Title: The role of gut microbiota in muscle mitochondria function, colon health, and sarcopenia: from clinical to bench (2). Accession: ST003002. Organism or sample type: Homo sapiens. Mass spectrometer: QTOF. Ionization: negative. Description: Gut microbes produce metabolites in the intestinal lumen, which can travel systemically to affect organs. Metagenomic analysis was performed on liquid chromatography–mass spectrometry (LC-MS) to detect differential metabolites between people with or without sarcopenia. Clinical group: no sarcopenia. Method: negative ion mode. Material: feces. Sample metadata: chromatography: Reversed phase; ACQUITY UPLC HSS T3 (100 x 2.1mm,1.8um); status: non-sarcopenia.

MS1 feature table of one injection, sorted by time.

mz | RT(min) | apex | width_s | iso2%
253.108 | 3.53 | 9.1e2 | 3 | -
118.066 | 3.53 | 8.2e2 | 3 | -
225.113 | 3.53 | 8.0e2 | 3 | -
405.962 | 3.53 | 7.8e2 | 3 | -
403.964 | 3.53 | 7.3e2 | 2 | -
303.090 | 3.53 | 7.2e2 | 4 | -
354.886 | 3.53 | 6.0e2 | 2 | -
403.090 | 3.53 | 6.0e2 | 2 | -
290.993 | 3.53 | 4.7e2 | 3 | -
288.019 | 3.53 | 4.3e2 | 3 | -
314.915 | 3.53 | 3.8e2 | 2 | -
171.103 | 3.53 | 3.8e2 | 5 | -
235.097 | 3.53 | 3.1e2 | 2 | -
180.830 | 3.53 | 2.7e2 | 3 | -
128.051 | 3.54 | 1.4e3 | 3 | -
248.009 | 3.54 | 6.6e2 | 3 | -
193.815 | 3.54 | 4.1e2 | 16 | -
272.054 | 3.54 | 3.4e2 | 3 | -
1036.992 | 3.54 | 2.8e2 | 9 | -
369.165 | 3.54 | 2.8e2 | 4 | -
201.113 | 3.55 | 8.2e2 | 26 | -
321.075 | 3.55 | 4.2e2 | 2 | -
227.129 | 3.55 | 1.5e3 | 3 | -
309.100 | 3.55 | 4.7e2 | 30 | -
206.082 | 3.56 | 7.9e2 | 3 | -
325.140 | 3.56 | 5.1e2 | 2 | -
395.169 | 3.56 | 4.5e2 | 2 | -
321.904 | 3.58 | 1.0e3 | 3 | -
319.907 | 3.58 | 8.1e2 | 3 | -
283.930 | 3.58 | 7.0e2 | 3 | -
323.902 | 3.58 | 4.3e2 | 2 | -
285.928 | 3.59 | 1.0e3 | 6 | -
141.056 | 3.59 | 6.5e2 | 2 | -
313.092 | 3.59 | 4.9e2 | 2 | -
480.223 | 3.59 | 3.9e2 | 2 | -
347.148 | 3.59 | 3.7e2 | 2 | -
427.206 | 3.60 | 3.7e2 | 2 | -
365.159 | 3.60 | 6.4e2 | 3 | -
393.892 | 3.60 | 4.0e2 | 8 | -
215.129 | 3.60 | 2.7e2 | 8 | -
